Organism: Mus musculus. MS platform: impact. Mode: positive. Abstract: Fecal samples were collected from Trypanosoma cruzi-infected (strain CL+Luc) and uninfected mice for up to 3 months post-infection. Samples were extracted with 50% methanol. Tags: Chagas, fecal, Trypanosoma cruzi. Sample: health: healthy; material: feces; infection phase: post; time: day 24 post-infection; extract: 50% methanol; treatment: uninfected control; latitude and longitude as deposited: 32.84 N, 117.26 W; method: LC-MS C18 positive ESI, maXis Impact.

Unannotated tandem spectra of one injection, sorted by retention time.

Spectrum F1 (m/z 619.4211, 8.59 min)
• 389.2506 — 100
• 117.0945 — 82
• 133.0896 — 71
• 331.2108 — 59
• 175.1371 — 59
• 447.2944 — 55
• 177.1148 — 53
• 597.3452 — 51
• 87.0494 — 48
• 313.2052 — 45

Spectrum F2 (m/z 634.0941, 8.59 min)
• 117.0942 — 100
• 389.2538 — 77
• 505.3353 — 67
• 447.2922 — 63
• 175.1360 — 63
• 563.3823 — 46
• 331.2128 — 40
• 157.1069 — 32
• 621.4073 — 31
• 313.2042 — 30

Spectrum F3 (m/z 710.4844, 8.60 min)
• 707.4717 — 100
• 707.9771 — 60
• 117.0946 — 59
• 175.1369 — 52
• 491.2839 — 23
• 447.2932 — 20
• 708.4639 — 20
• 609.3786 — 20
• 133.0884 — 20
• 186.1283 — 18

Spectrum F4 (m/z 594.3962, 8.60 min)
• 591.3856 — 100
• 591.7209 — 94
• 592.0573 — 42
• 592.3889 — 29
• 117.0948 — 16
• 175.1360 — 11
• 447.2942 — 11
• 389.2545 — 10
• 505.3335 — 7
• 592.7287 — 7

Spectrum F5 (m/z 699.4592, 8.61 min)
• 699.4601 — 100
• 175.1369 — 6
• 117.0943 — 4
• 447.2589 — 3
• 389.2510 — 3
• 233.1765 — 3
• 670.4623 — 3
• 389.2173 — 2
• 99.0838 — 2
• 115.0783 — 2

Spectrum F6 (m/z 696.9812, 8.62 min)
• 117.0950 — 100
• 175.1365 — 98
• 233.1805 — 68
• 505.3041 — 53
• 621.3752 — 53
• 389.2510 — 47
• 99.0854 — 43
• 447.2552 — 42
• 157.1250 — 42
• 389.2165 — 42

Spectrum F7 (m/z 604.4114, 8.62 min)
• 117.0958 — 100
• 447.2914 — 100
• 389.2516 — 82
• 505.3362 — 72
• 175.1372 — 58
• 553.3142 — 54
• 491.2966 — 45
• 87.0472 — 44
• 462.2759 — 41
• 601.3946 — 39

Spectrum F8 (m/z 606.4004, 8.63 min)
• 606.3967 — 100
• 117.0943 — 13
• 389.2527 — 13
• 447.2939 — 13
• 437.2438 — 6
• 313.1989 — 6
• 175.1360 — 6
• 603.3953 — 6
• 331.2120 — 5
• 505.3377 — 5

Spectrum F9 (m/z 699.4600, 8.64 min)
• 699.4611 — 100
• 117.0946 — 6
• 447.2616 — 3
• 389.2525 — 3
• 175.1367 — 3
• 389.2186 — 3
• 447.2882 — 3
• 505.3029 — 3
• 670.4551 — 3
• 563.3464 — 2

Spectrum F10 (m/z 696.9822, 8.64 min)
• 117.0950 — 100
• 175.1360 — 81
• 157.1070 — 47
• 621.3826 — 44
• 447.2917 — 39
• 670.4622 — 39
• 389.2217 — 39
• 447.2595 — 38
• 389.2528 — 37
• 505.3016 — 37

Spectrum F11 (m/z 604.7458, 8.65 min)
• 447.2947 — 100
• 505.3355 — 60
• 117.0941 — 57
• 389.2514 — 55
• 563.3730 — 48
• 371.2449 — 48
• 313.2001 — 45
• 553.3253 — 44
• 437.2376 — 42
• 175.1360 — 40

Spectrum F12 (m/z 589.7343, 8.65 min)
• 117.0940 — 100
• 389.2491 — 73
• 447.2917 — 53
• 505.3379 — 52
• 393.2101 — 46
• 133.0899 — 45
• 313.2016 — 44
• 175.1365 — 41
• 371.2444 — 37
• 563.3758 — 36

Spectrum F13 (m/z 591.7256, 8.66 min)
• 591.7212 — 100
• 389.2563 — 14
• 117.0951 — 14
• 505.3345 — 14
• 447.2967 — 12
• 175.1358 — 9
• 567.3352 — 8
• 313.2027 — 7
• 393.2071 — 6
• 563.3665 — 6

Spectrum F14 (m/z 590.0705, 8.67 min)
• 117.0951 — 100
• 389.2517 — 74
• 505.3364 — 70
• 447.2957 — 53
• 175.1367 — 43
• 393.2105 — 39
• 440.2709 — 36
• 567.3371 — 35
• 371.2433 — 34
• 331.2133 — 34

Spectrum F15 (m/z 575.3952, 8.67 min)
• 389.2530 — 100
• 447.2904 — 81
• 117.0946 — 68
• 505.3326 — 63
• 175.1377 — 53
• 331.2157 — 47
• 563.3789 — 43
• 313.2011 — 41
• 349.1887 — 40
• 523.3096 — 36

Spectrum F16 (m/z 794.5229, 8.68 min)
• 794.5214 — 100
• 117.0951 — 8
• 175.1352 — 5
• 186.1275 — 4
• 447.2954 — 4
• 389.2525 — 4
• 753.4580 — 4
• 695.4214 — 3
• 115.0799 — 3
• 157.1256 — 3

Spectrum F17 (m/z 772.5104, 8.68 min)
• 772.5061 — 100
• 175.1362 — 7
• 117.0949 — 7
• 447.2943 — 4
• 767.4721 — 4
• 389.2499 — 3
• 99.0842 — 3
• 709.4365 — 3
• 157.1119 — 3
• 233.1785 — 3

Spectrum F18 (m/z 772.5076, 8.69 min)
• 772.5073 — 100
• 117.0948 — 8
• 175.1362 — 5
• 447.2922 — 4
• 389.2518 — 4
• 709.4376 — 4
• 593.3514 — 3
• 103.0436 — 3
• 651.3919 — 3
• 186.1279 — 3

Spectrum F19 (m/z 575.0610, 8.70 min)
• 175.1362 — 100
• 389.2491 — 85
• 117.0944 — 81
• 505.3348 — 73
• 447.2906 — 71
• 563.3784 — 57
• 313.2029 — 52
• 331.2130 — 46
• 407.2285 — 43
• 573.3724 — 40

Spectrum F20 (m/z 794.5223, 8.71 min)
• 794.5212 — 100
• 175.1374 — 7
• 117.0953 — 7
• 389.2516 — 4
• 186.1275 — 4
• 505.3345 — 4
• 447.2957 — 3
• 233.1777 — 3
• 753.4667 — 3
• 157.1249 — 3

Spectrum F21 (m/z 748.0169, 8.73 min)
• 117.0945 — 100
• 745.1813 — 90
• 175.1362 — 79
• 744.8481 — 74
• 745.5157 — 67
• 233.1770 — 59
• 99.0840 — 48
• 745.8521 — 47
• 157.1251 — 44
• 389.2533 — 42

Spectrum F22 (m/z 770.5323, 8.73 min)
• 117.0947 — 100
• 175.1365 — 64
• 103.0424 — 53
• 233.1755 — 49
• 447.2954 — 46
• 389.2528 — 44
• 767.4734 — 44
• 157.1268 — 40
• 115.0793 — 40
• 709.4361 — 38

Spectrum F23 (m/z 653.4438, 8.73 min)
• 117.0949 — 100
• 175.1355 — 64
• 389.2520 — 57
• 447.2943 — 54
• 650.4235 — 38
• 505.3344 — 37
• 133.0902 — 37
• 115.0786 — 35
• 650.0853 — 34
• 651.4075 — 28

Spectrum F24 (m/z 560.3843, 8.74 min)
• 389.2539 — 100
• 117.0942 — 58
• 447.2968 — 49
• 313.2010 — 46
• 89.0639 — 39
• 505.3387 — 38
• 305.1587 — 37
• 448.3003 — 35
• 175.1321 — 26
• 331.2151 — 26

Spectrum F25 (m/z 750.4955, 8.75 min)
• 750.4955 — 100
• 117.0953 — 8
• 747.8226 — 8
• 747.4868 — 6
• 175.1372 — 6
• 748.1599 — 5
• 447.2933 — 4
• 505.3379 — 3
• 389.2539 — 3
• 607.3703 — 3

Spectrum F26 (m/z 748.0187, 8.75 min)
• 745.1811 — 100
• 744.8466 — 98
• 175.1374 — 94
• 117.0946 — 85
• 745.5140 — 85
• 745.8455 — 60
• 157.1269 — 54
• 99.0839 — 48
• 233.1787 — 48
• 389.2542 — 46

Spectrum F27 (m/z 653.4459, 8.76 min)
• 117.0960 — 100
• 447.2939 — 98
• 389.2550 — 77
• 505.3332 — 72
• 175.1386 — 55
• 133.0911 — 54
• 563.3786 — 54
• 641.3691 — 50
• 157.1267 — 48
• 650.0850 — 39

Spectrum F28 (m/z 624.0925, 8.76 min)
• 117.0955 — 100
• 621.4134 — 59
• 622.0308 — 58
• 447.2925 — 52
• 620.7346 — 51
• 621.0713 — 46
• 175.1365 — 42
• 115.0802 — 40
• 505.3319 — 40
• 389.2474 — 36

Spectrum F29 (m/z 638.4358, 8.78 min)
• 117.0953 — 100
• 447.2930 — 79
• 389.2543 — 78
• 505.3405 — 67
• 563.3790 — 63
• 133.0904 — 62
• 621.4203 — 61
• 175.1384 — 52
• 89.0643 — 47
• 177.1185 — 43

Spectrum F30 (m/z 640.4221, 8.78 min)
• 640.4214 — 100
• 447.2971 — 9
• 117.0955 — 9
• 505.3398 — 8
• 563.3804 — 7
• 371.2413 — 6
• 175.1369 — 6
• 389.2556 — 6
• 638.3912 — 6
• 597.3508 — 6

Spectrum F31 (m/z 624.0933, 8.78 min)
• 117.0956 — 100
• 389.2541 — 94
• 622.0315 — 73
• 447.2934 — 68
• 175.1358 — 64
• 621.4175 — 62
• 563.3777 — 58
• 505.3333 — 46
• 549.3466 — 45
• 611.3640 — 43

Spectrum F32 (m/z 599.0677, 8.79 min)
• 596.3953 — 100
• 596.0604 — 92
• 596.7300 — 48
• 597.0582 — 25
• 447.2939 — 24
• 117.0952 — 22
• 389.2522 — 20
• 363.1644 — 16
• 505.3366 — 15
• 175.1368 — 14

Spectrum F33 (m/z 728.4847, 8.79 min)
• 728.4823 — 100
• 117.0952 — 6
• 175.1373 — 6
• 389.2538 — 4
• 447.2931 — 4
• 505.2999 — 4
• 233.1782 — 3
• 505.3390 — 3
• 621.3791 — 3
• 679.4286 — 3

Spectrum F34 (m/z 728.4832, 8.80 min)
• 728.4825 — 100
• 117.0955 — 6
• 175.1366 — 5
• 447.2937 — 4
• 505.3014 — 4
• 563.3424 — 3
• 505.3354 — 3
• 389.2528 — 3
• 389.2168 — 3
• 621.3878 — 3

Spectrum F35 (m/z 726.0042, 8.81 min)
• 117.0951 — 100
• 175.1372 — 74
• 389.2509 — 45
• 157.1275 — 35
• 117.0593 — 34
• 563.3444 — 34
• 679.4365 — 34
• 389.2192 — 33
• 621.3856 — 33
• 505.3316 — 30

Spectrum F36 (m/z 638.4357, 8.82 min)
• 635.4135 — 100
• 635.0775 — 93
• 117.0953 — 57
• 175.1366 — 53
• 447.2977 — 40
• 389.2536 — 39
• 133.0897 — 35
• 89.0640 — 25
• 505.3325 — 24
• 621.4155 — 22

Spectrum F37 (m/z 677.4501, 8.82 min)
• 677.4483 — 100
• 674.4448 — 80
• 674.1097 — 53
• 674.7783 — 41
• 641.4374 — 21
• 641.9419 — 18
• 675.1119 — 17
• 389.2542 — 10
• 117.0954 — 9
• 642.4417 — 9

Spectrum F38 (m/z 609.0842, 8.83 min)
• 447.2945 — 100
• 389.2544 — 63
• 117.0958 — 60
• 175.1363 — 50
• 606.0621 — 42
• 505.3368 — 41
• 567.3356 — 39
• 393.2126 — 38
• 331.2118 — 34
• 313.2025 — 33

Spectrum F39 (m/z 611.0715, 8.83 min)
• 611.0696 — 100
• 447.2940 — 10
• 505.3380 — 9
• 117.0955 — 8
• 175.1374 — 8
• 389.2526 — 8
• 563.3789 — 7
• 393.2130 — 6
• 133.0894 — 6
• 331.2136 — 5

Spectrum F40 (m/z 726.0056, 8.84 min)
• 117.0946 — 100
• 175.1379 — 67
• 722.4956 — 65
• 389.2540 — 53
• 447.2670 — 49
• 722.9984 — 40
• 117.0581 — 38
• 157.1253 — 38
• 563.3395 — 38
• 233.1774 — 35

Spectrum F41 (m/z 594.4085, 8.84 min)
• 447.2914 — 100
• 505.3383 — 86
• 389.2547 — 79
• 349.1850 — 56
• 581.3508 — 51
• 591.3945 — 50
• 117.0960 — 50
• 563.3814 — 48
• 175.1370 — 46
• 133.0895 — 42

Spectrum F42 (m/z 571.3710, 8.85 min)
• 571.3688 — 100
• 117.0960 — 21
• 389.2521 — 16
• 447.2962 — 13
• 505.3395 — 11
• 313.2018 — 10
• 175.1356 — 8
• 87.0490 — 7
• 99.0847 — 7
• 157.1092 — 6

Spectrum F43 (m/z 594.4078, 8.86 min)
• 117.0949 — 100
• 447.2930 — 83
• 389.2523 — 81
• 563.3741 — 60
• 175.1351 — 52
• 505.3360 — 50
• 581.3544 — 44
• 331.2104 — 43
• 592.3796 — 36
• 313.1999 — 35

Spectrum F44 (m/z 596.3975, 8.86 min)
• 596.3936 — 100
• 389.2516 — 13
• 505.3309 — 13
• 117.0947 — 12
• 447.2915 — 11
• 563.3766 — 8
• 313.2026 — 6
• 581.3497 — 6
• 349.1859 — 6
• 115.0802 — 6

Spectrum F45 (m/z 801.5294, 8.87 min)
• 801.5305 — 100
• 175.1366 — 7
• 117.0951 — 5
• 389.2540 — 4
• 447.2955 — 4
• 651.3959 — 3
• 186.1285 — 3
• 535.3131 — 3
• 157.1254 — 3
• 767.4791 — 3

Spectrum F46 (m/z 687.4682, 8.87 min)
• 117.0945 — 100
• 175.1377 — 98
• 99.0841 — 68
• 630.0912 — 68
• 133.0898 — 65
• 447.2945 — 65
• 505.3366 — 59
• 629.4125 — 57
• 563.3695 — 57
• 115.0793 — 57

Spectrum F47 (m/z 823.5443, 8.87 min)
• 823.5432 — 100
• 117.0947 — 9
• 175.1363 — 8
• 186.1293 — 5
• 447.2947 — 5
• 233.1789 — 4
• 157.1264 — 4
• 389.2523 — 4
• 505.3377 — 4
• 157.1068 — 4

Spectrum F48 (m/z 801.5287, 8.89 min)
• 801.5278 — 100
• 117.0949 — 7
• 175.1357 — 5
• 389.2521 — 4
• 447.2950 — 4
• 505.3362 — 4
• 709.4354 — 4
• 767.4758 — 3
• 477.2658 — 3
• 419.2238 — 3

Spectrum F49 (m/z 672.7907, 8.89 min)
• 670.4565 — 100
• 670.9580 — 65
• 669.4495 — 15
• 669.9503 — 11
• 117.0948 — 8
• 133.0899 — 8
• 175.1361 — 6
• 505.3339 — 5
• 389.2526 — 5
• 669.7626 — 5

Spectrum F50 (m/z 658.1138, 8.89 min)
• 117.0951 — 100
• 655.0917 — 93
• 175.1359 — 89
• 654.7526 — 79
• 133.0898 — 59
• 177.1168 — 59
• 447.2930 — 55
• 389.2504 — 52
• 87.0485 — 50
• 99.0849 — 46

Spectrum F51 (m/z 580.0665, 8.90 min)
• 117.0939 — 100
• 389.2534 — 91
• 447.2930 — 89
• 175.1375 — 82
• 505.3358 — 59
• 133.0893 — 53
• 563.3799 — 51
• 87.0482 — 50
• 537.3290 — 44
• 157.1270 — 43

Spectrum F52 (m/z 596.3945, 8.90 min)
• 596.3945 — 100
• 447.2929 — 15
• 389.2489 — 14
• 505.3310 — 11
• 117.0952 — 10
• 331.2083 — 10
• 563.3777 — 10
• 175.1360 — 8
• 476.3013 — 8
• 313.2011 — 8

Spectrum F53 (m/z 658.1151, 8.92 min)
• 117.0942 — 100
• 133.0903 — 81
• 175.1377 — 77
• 655.4061 — 54
• 654.7557 — 53
• 563.3793 — 52
• 655.0945 — 50
• 389.2574 — 49
• 505.3365 — 47
• 115.0804 — 46

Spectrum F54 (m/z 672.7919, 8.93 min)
• 670.4590 — 100
• 670.9590 — 72
• 669.4480 — 19
• 447.2913 — 19
• 117.0947 — 18
• 505.3367 — 16
• 389.2522 — 14
• 175.1352 — 12
• 669.9515 — 12
• 669.7706 — 11

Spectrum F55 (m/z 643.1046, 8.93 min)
• 640.4183 — 100
• 640.0850 — 78
• 175.1369 — 69
• 117.0950 — 63
• 640.7552 — 62
• 133.0907 — 61
• 447.2898 — 59
• 389.2566 — 58
• 177.1168 — 53
• 233.1793 — 48

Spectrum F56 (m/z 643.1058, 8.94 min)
• 117.0950 — 100
• 640.0838 — 95
• 640.4192 — 83
• 175.1358 — 79
• 389.2541 — 61
• 447.2955 — 59
• 233.1774 — 59
• 133.0912 — 58
• 99.0841 — 53
• 89.0633 — 49

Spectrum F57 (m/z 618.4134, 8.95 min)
• 615.4063 — 100
• 615.7418 — 89
• 616.0810 — 58
• 616.4101 — 31
• 117.0963 — 23
• 447.2935 — 21
• 505.3383 — 16
• 389.2534 — 15
• 563.3791 — 12
• 175.1374 — 11

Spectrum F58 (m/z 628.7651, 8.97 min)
• 117.0958 — 100
• 625.4105 — 81
• 133.0898 — 71
• 505.3373 — 66
• 175.1361 — 61
• 447.2869 — 60
• 625.7416 — 56
• 389.2527 — 55
• 177.1166 — 43
• 626.4130 — 40

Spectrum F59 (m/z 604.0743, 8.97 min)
• 601.0644 — 100
• 600.7327 — 57
• 447.2917 — 48
• 389.2510 — 35
• 601.4006 — 35
• 175.1358 — 32
• 601.7384 — 32
• 117.0955 — 28
• 505.3366 — 23
• 313.2010 — 21

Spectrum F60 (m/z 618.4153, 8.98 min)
• 615.7421 — 100
• 615.4045 — 97
• 616.0755 — 65
• 616.4102 — 30
• 117.0949 — 14
• 389.2545 — 11
• 616.7390 — 11
• 447.2899 — 9
• 175.1350 — 7
• 505.3379 — 7

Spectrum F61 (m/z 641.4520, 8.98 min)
• 389.2525 — 100
• 447.2943 — 88
• 639.4155 — 87
• 117.0943 — 86
• 175.1369 — 73
• 639.7476 — 71
• 505.3366 — 59
• 621.4201 — 49
• 563.3777 — 48
• 133.0896 — 42

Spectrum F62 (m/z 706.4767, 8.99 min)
• 706.4673 — 100
• 117.0958 — 33
• 133.0904 — 29
• 175.1378 — 22
• 670.4543 — 20
• 177.1161 — 17
• 703.7905 — 17
• 99.0851 — 16
• 703.4562 — 16
• 89.0646 — 15

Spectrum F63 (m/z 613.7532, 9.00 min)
• 611.3950 — 100
• 117.0946 — 70
• 611.8907 — 60
• 447.2941 — 55
• 389.2516 — 45
• 505.3369 — 39
• 611.0744 — 38
• 610.7355 — 38
• 175.1370 — 37
• 133.0898 — 31

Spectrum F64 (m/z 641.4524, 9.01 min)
• 639.4147 — 100
• 639.7495 — 87
• 117.0958 — 40
• 447.2953 — 32
• 389.2536 — 30
• 615.7362 — 20
• 505.3383 — 19
• 563.3732 — 18
• 175.1367 — 18
• 615.4153 — 16

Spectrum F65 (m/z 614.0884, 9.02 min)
• 447.2947 — 100
• 611.3901 — 100
• 117.0949 — 93
• 611.8908 — 92
• 505.3320 — 86
• 389.2516 — 83
• 563.3782 — 70
• 175.1370 — 66
• 331.2113 — 53
• 407.2285 — 47

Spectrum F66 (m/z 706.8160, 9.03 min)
• 117.0950 — 100
• 133.0899 — 69
• 175.1357 — 65
• 703.7936 — 58
• 89.0643 — 56
• 177.1167 — 50
• 670.4592 — 44
• 233.1783 — 42
• 649.1011 — 41
• 99.0852 — 41

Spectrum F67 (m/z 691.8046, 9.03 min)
• 117.0948 — 100
• 175.1362 — 78
• 133.0907 — 63
• 447.2910 — 54
• 505.3335 — 53
• 99.0841 — 51
• 688.7807 — 49
• 89.0637 — 45
• 115.0787 — 45
• 157.1259 — 43

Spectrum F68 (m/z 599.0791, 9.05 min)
• 447.2945 — 100
• 175.1365 — 99
• 117.0952 — 92
• 505.3344 — 88
• 389.2518 — 84
• 596.3888 — 62
• 563.3817 — 56
• 595.3729 — 44
• 157.1248 — 43
• 313.2036 — 42

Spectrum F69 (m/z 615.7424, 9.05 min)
• 615.7412 — 100
• 389.2536 — 16
• 447.2921 — 15
• 117.0957 — 11
• 505.3327 — 11
• 563.3739 — 10
• 175.1359 — 9
• 349.1867 — 8
• 133.0883 — 5
• 448.2956 — 5

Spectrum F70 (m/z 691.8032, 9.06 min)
• 117.0949 — 100
• 175.1362 — 81
• 505.3343 — 50
• 389.2520 — 50
• 133.0899 — 49
• 689.1196 — 48
• 688.7768 — 47
• 447.2965 — 46
• 233.1783 — 45
• 689.4506 — 43

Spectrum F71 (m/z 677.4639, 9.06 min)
• 133.0893 — 100
• 674.4419 — 99
• 117.0943 — 83
• 674.1027 — 62
• 115.0794 — 56
• 177.1172 — 56
• 89.0640 — 54
• 674.7755 — 50
• 175.1370 — 47
• 99.0838 — 47

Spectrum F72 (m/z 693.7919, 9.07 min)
• 693.7918 — 100
• 117.0950 — 17
• 447.2939 — 11
• 389.2516 — 10
• 563.3773 — 10
• 175.1376 — 9
• 505.3364 — 9
• 133.0894 — 8
• 691.7569 — 8
• 99.0843 — 7

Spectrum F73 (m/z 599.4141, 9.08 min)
• 447.2952 — 100
• 389.2549 — 74
• 117.0961 — 71
• 505.3367 — 70
• 563.3794 — 51
• 595.3687 — 45
• 313.2037 — 42
• 175.1369 — 40
• 331.2137 — 35
• 596.3882 — 30

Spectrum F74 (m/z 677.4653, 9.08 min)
• 117.0950 — 100
• 674.4443 — 96
• 133.0909 — 88
• 389.2545 — 58
• 447.2922 — 56
• 175.1361 — 53
• 674.1125 — 52
• 99.0862 — 48
• 87.0488 — 47
• 89.0642 — 44

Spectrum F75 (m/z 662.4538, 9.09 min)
• 659.4362 — 100
• 659.7719 — 70
• 660.1045 — 49
• 117.0959 — 44
• 133.0894 — 42
• 175.1375 — 38
• 447.2875 — 26
• 660.4398 — 26
• 177.1164 — 26
• 99.0847 — 24

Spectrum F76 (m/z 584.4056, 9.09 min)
• 447.2952 — 100
• 389.2513 — 75
• 505.3391 — 70
• 117.0956 — 65
• 582.3708 — 58
• 313.2029 — 55
• 563.3813 — 51
• 377.2167 — 49
• 175.1373 — 41
• 582.8690 — 37

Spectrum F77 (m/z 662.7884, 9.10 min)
• 659.7659 — 100
• 117.0946 — 96
• 175.1363 — 95
• 133.0903 — 73
• 659.4360 — 63
• 660.1025 — 52
• 89.0639 — 49
• 157.1276 — 48
• 447.2971 — 40
• 99.0844 — 39

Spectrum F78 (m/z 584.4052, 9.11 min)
• 389.2552 — 100
• 447.2957 — 77
• 505.3321 — 74
• 117.0957 — 55
• 582.3739 — 46
• 563.3788 — 46
• 175.1365 — 42
• 435.2636 — 33
• 581.3835 — 28
• 186.1281 — 27

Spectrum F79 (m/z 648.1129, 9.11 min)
• 645.0912 — 100
• 644.7621 — 83
• 117.0944 — 64
• 645.4294 — 51
• 175.1370 — 33
• 645.7572 — 33
• 389.2523 — 32
• 447.2941 — 26
• 133.0894 — 26
• 99.0849 — 26

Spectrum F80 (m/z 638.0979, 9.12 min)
• 635.0888 — 100
• 634.7527 — 59
• 635.4224 — 58
• 635.7566 — 31
• 117.0942 — 22
• 175.1367 — 19
• 447.2992 — 17
• 389.2536 — 16
• 505.3348 — 14
• 115.0796 — 12

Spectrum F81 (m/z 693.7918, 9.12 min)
• 693.7903 — 100
• 447.2956 — 19
• 505.3358 — 16
• 175.1378 — 14
• 117.0951 — 14
• 563.3766 — 13
• 692.0892 — 11
• 389.2536 — 11
• 133.0910 — 9
• 621.4153 — 9

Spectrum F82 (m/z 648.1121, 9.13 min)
• 644.7556 — 100
• 117.0946 — 95
• 645.0932 — 85
• 175.1368 — 72
• 447.2965 — 52
• 505.3332 — 52
• 133.0894 — 49
• 645.4240 — 45
• 99.0852 — 40
• 389.2525 — 39

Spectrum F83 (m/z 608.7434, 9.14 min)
• 117.0943 — 100
• 605.3903 — 91
• 447.2927 — 87
• 389.2501 — 77
• 175.1365 — 73
• 606.0577 — 65
• 605.7287 — 63
• 505.3300 — 58
• 563.3789 — 44
• 99.0839 — 42

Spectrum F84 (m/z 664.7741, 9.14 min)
• 664.7732 — 100
• 447.2932 — 14
• 389.2548 — 14
• 117.0952 — 13
• 505.3346 — 13
• 563.3775 — 12
• 621.4194 — 10
• 175.1362 — 9
• 133.0906 — 8
• 233.1783 — 7

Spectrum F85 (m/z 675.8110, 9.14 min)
• 673.7719 — 100
• 673.4365 — 82
• 674.1043 — 63
• 447.2941 — 31
• 117.0950 — 28
• 175.1371 — 25
• 505.3363 — 23
• 133.0898 — 21
• 563.3795 — 20
• 389.2526 — 17

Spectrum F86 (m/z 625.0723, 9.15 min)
• 625.0717 — 100
• 117.0956 — 15
• 389.2535 — 13
• 447.2944 — 13
• 505.3366 — 10
• 621.4205 — 7
• 175.1371 — 7
• 622.0330 — 7
• 103.0425 — 6
• 331.2088 — 6

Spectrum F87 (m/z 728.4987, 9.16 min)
• 728.4987 — 100
• 447.2934 — 8
• 505.3354 — 7
• 389.2525 — 7
• 117.0954 — 6
• 563.3773 — 5
• 175.1367 — 5
• 621.4194 — 4
• 679.4622 — 4
• 233.1790 — 3

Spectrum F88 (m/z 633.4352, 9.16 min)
• 630.4166 — 100
• 117.0946 — 75
• 630.0784 — 69
• 630.7482 — 49
• 175.1358 — 46
• 621.4167 — 37
• 447.2890 — 36
• 133.0891 — 34
• 389.2464 — 32
• 157.1255 — 32

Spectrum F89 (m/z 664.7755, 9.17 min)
• 664.7726 — 100
• 389.2523 — 20
• 117.0947 — 19
• 447.2922 — 18
• 505.3357 — 17
• 563.3777 — 14
• 175.1371 — 10
• 331.2094 — 10
• 133.0900 — 10
• 621.4176 — 9

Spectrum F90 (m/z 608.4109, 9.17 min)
• 605.7346 — 100
• 605.3979 — 77
• 447.2979 — 60
• 606.0727 — 59
• 175.1377 — 45
• 389.2526 — 43
• 117.0942 — 42
• 505.3335 — 37
• 563.3729 — 37
• 606.4028 — 31

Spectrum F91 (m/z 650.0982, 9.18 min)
• 650.0971 — 100
• 389.2530 — 18
• 175.1363 — 16
• 447.2925 — 16
• 117.0954 — 13
• 505.3342 — 13
• 563.3744 — 11
• 133.0903 — 10
• 621.4194 — 8
• 393.2123 — 7

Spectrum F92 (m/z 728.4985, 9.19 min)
• 728.4988 — 100
• 447.2948 — 8
• 389.2514 — 7
• 505.3341 — 7
• 563.3785 — 6
• 117.0943 — 6
• 175.1369 — 6
• 621.4177 — 6
• 679.4606 — 4
• 186.1279 — 3

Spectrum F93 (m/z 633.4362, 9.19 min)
• 447.2924 — 100
• 117.0951 — 90
• 175.1357 — 79
• 389.2510 — 77
• 505.3327 — 71
• 630.4155 — 57
• 621.4210 — 50
• 563.3744 — 50
• 157.1251 — 48
• 87.0480 — 45

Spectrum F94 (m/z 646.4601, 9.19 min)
• 644.0847 — 100
• 644.4199 — 82
• 644.7516 — 62
• 447.2943 — 51
• 389.2520 — 47
• 117.0948 — 44
• 505.3336 — 40
• 563.3760 — 31
• 621.4139 — 30
• 175.1373 — 30

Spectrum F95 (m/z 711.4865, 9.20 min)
• 117.0946 — 100
• 708.4636 — 94
• 175.1378 — 77
• 708.1293 — 67
• 133.0895 — 66
• 708.7950 — 57
• 157.1266 — 46
• 115.0790 — 43
• 99.0839 — 42
• 177.1155 — 38

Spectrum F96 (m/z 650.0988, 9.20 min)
• 650.0977 — 100
• 447.2948 — 21
• 505.3331 — 18
• 389.2522 — 17
• 117.0942 — 15
• 175.1365 — 14
• 563.3781 — 14
• 621.4176 — 13
• 393.2142 — 12
• 331.2130 — 9

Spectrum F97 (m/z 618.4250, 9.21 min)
• 615.4087 — 100
• 447.2948 — 99
• 117.0947 — 93
• 175.1366 — 89
• 389.2536 — 76
• 133.0899 — 67
• 615.7365 — 64
• 505.3364 — 60
• 563.3768 — 53
• 595.3689 — 48

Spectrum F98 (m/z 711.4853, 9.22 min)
• 117.0945 — 100
• 708.1304 — 61
• 133.0905 — 55
• 708.4596 — 52
• 175.1369 — 50
• 177.1170 — 43
• 115.0801 — 40
• 99.0847 — 40
• 89.0645 — 37
• 447.2892 — 30

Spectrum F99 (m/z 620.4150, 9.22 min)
• 620.4119 — 100
• 447.2934 — 13
• 389.2531 — 12
• 117.0948 — 9
• 505.3347 — 9
• 175.1364 — 8
• 133.0901 — 7
• 563.3749 — 7
• 421.2417 — 6
• 331.2105 — 5

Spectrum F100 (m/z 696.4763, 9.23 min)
• 693.4577 — 100
• 693.7879 — 98
• 117.0950 — 68
• 694.1228 — 57
• 133.0896 — 50
• 99.0844 — 43
• 89.0644 — 35
• 175.1355 — 35
• 115.0797 — 31
• 157.1267 — 28

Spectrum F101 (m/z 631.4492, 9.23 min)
• 629.4089 — 100
• 629.7446 — 100
• 447.2915 — 51
• 389.2529 — 50
• 117.0948 — 45
• 505.3286 — 41
• 563.3737 — 35
• 621.4154 — 33
• 175.1374 — 29
• 133.0897 — 22

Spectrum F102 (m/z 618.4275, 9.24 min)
• 389.2517 — 100
• 117.0951 — 97
• 447.2953 — 92
• 505.3372 — 84
• 563.3781 — 69
• 615.4092 — 67
• 175.1367 — 62
• 595.3658 — 52
• 99.0851 — 50
• 615.7408 — 46

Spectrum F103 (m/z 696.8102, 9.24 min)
• 117.0950 — 100
• 693.4535 — 90
• 693.7904 — 85
• 175.1366 — 69
• 177.1157 — 56
• 99.0852 — 51
• 157.1251 — 50
• 694.1241 — 45
• 505.3355 — 44
• 115.0791 — 41

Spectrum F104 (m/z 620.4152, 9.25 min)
• 620.4138 — 100
• 447.2978 — 15
• 389.2537 — 12
• 117.0946 — 11
• 505.3351 — 10
• 175.1363 — 7
• 563.3759 — 7
• 483.3088 — 6
• 157.1248 — 5
• 371.2411 — 5

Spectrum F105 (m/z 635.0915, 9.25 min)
• 635.0892 — 100
• 505.3314 — 13
• 389.2533 — 13
• 447.2946 — 12
• 117.0959 — 11
• 563.3708 — 10
• 632.4225 — 8
• 175.1367 — 8
• 621.4158 — 8
• 313.2000 — 7

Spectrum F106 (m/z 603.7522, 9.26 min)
• 389.2553 — 100
• 447.2958 — 93
• 117.0946 — 90
• 601.0669 — 64
• 505.3345 — 60
• 175.1372 — 60
• 563.3790 — 57
• 600.7355 — 44
• 377.2170 — 42
• 601.4036 — 37

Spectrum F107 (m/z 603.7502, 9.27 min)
• 447.2932 — 100
• 117.0950 — 74
• 389.2523 — 74
• 505.3361 — 62
• 563.3766 — 50
• 175.1356 — 44
• 313.2016 — 36
• 600.7265 — 35
• 601.0608 — 30
• 133.0904 — 29

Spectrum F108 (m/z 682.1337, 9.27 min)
• 679.4480 — 100
• 679.1115 — 99
• 117.0949 — 94
• 678.7833 — 72
• 133.0899 — 66
• 175.1371 — 65
• 505.3272 — 48
• 99.0833 — 40
• 89.0642 — 35
• 157.1269 — 35

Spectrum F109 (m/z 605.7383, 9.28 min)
• 605.7369 — 100
• 447.2945 — 14
• 505.3341 — 9
• 389.2540 — 9
• 117.0951 — 8
• 563.3748 — 6
• 377.2141 — 5
• 331.2118 — 5
• 175.1370 — 4
• 133.0892 — 4

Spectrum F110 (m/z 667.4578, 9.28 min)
• 664.4390 — 100
• 664.7712 — 70
• 664.1003 — 69
• 133.0898 — 40
• 117.0951 — 38
• 175.1362 — 34
• 87.0484 — 32
• 665.1040 — 23
• 233.1782 — 18
• 99.0844 — 18

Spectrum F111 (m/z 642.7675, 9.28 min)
• 640.4138 — 100
• 447.2937 — 75
• 117.0952 — 72
• 389.2521 — 61
• 640.9121 — 57
• 639.7533 — 46
• 639.4200 — 42
• 640.0925 — 39
• 175.1372 — 39
• 505.3350 — 38

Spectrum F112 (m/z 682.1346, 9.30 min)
• 117.0953 — 100
• 679.4565 — 81
• 175.1363 — 76
• 447.2935 — 74
• 133.0897 — 71
• 505.3346 — 68
• 157.1261 — 65
• 389.2503 — 60
• 563.3766 — 59
• 679.1107 — 57

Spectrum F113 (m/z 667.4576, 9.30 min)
• 664.4377 — 100
• 664.1058 — 77
• 117.0949 — 62
• 175.1367 — 61
• 664.7718 — 60
• 133.0891 — 48
• 87.0484 — 43
• 665.1049 — 40
• 157.1258 — 37
• 447.2938 — 33

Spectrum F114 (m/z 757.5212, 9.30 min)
• 757.5201 — 100
• 117.0951 — 10
• 447.2942 — 10
• 505.3360 — 9
• 175.1364 — 9
• 563.3753 — 8
• 389.2528 — 8
• 679.4612 — 7
• 621.4191 — 6
• 737.5027 — 6

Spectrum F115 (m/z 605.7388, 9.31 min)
• 605.7377 — 100
• 447.2930 — 12
• 389.2522 — 11
• 505.3359 — 10
• 117.0942 — 8
• 563.3810 — 6
• 603.4094 — 5
• 133.0880 — 5
• 313.2008 — 5
• 175.1374 — 4

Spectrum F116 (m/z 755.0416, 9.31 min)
• 117.0949 — 100
• 175.1357 — 83
• 447.2948 — 69
• 505.3355 — 69
• 389.2521 — 64
• 563.3765 — 53
• 621.4190 — 50
• 679.4597 — 47
• 233.1786 — 44
• 737.5054 — 39

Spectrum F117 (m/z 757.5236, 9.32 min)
• 757.5222 — 100
• 447.2950 — 11
• 505.3367 — 9
• 389.2547 — 8
• 117.0951 — 8
• 563.3792 — 8
• 621.4195 — 7
• 679.4622 — 6
• 175.1368 — 6
• 737.5034 — 5

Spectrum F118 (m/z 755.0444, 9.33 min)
• 117.0955 — 100
• 175.1370 — 86
• 447.2950 — 85
• 505.3368 — 82
• 563.3784 — 74
• 389.2538 — 70
• 621.4182 — 60
• 233.1780 — 60
• 679.4635 — 51
• 737.5064 — 48
